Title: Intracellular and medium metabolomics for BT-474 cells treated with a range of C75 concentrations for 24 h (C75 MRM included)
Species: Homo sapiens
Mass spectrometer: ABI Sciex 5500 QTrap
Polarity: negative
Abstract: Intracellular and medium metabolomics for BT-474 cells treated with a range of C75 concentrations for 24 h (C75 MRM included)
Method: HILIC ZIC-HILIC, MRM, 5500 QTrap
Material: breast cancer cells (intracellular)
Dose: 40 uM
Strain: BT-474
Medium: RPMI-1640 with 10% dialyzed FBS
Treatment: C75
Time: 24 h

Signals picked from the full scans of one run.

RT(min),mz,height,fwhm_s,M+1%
1.39,227.202,5.8e4,14,-
1.41,269.249,2.2e4,22,-
1.56,255.230,4.2e5,22,-
1.56,253.217,5.7e4,23,-
1.61,78.960,5.3e3,6,-
1.64,78.960,6.9e3,6,-
1.64,78.960,4.6e3,10,-
1.66,93.035,4.7e5,5,-
1.66,195.045,2.9e5,5,-
1.72,88.052,4.3e4,14,-
2.09,78.960,2.1e2,8,-
2.28,78.960,2.9e2,5,-
2.50,78.960,1.6e2,6,-
2.75,93.035,1.7e6,3,-
2.75,195.045,1.1e6,3,-
2.77,88.052,1.2e6,3,-
2.79,73.030,1.3e6,3,-
2.79,78.960,1.9e4,6,-
2.81,78.960,3.6e4,7,-
2.81,78.960,2.3e4,7,-
2.92,71.014,1.0e5,13,-
2.92,87.009,6.8e4,13,-
3.18,59.014,7.4e5,120,-
3.51,78.960,2.4e3,6,-
3.71,44.998,1.2e6,115,-
3.79,147.045,5.1e5,20,-
4.02,78.960,7.4e2,15,-
4.04,87.009,5.2e2,6,-
4.05,78.960,6.6e2,3,-
4.11,78.960,9.1e2,6,-
4.20,78.960,5.0e2,4,-
4.24,78.960,7.9e2,4,-
4.27,78.960,5.8e2,9,-
4.31,78.960,2.5e3,2,-
4.33,78.960,5.8e2,4,-
4.39,78.960,7.0e3,6,-
4.44,88.040,3.4e4,5,-
4.44,78.960,6.2e2,5,-
4.53,408.011,4.8e3,6,-
4.56,408.011,5.2e3,3,-
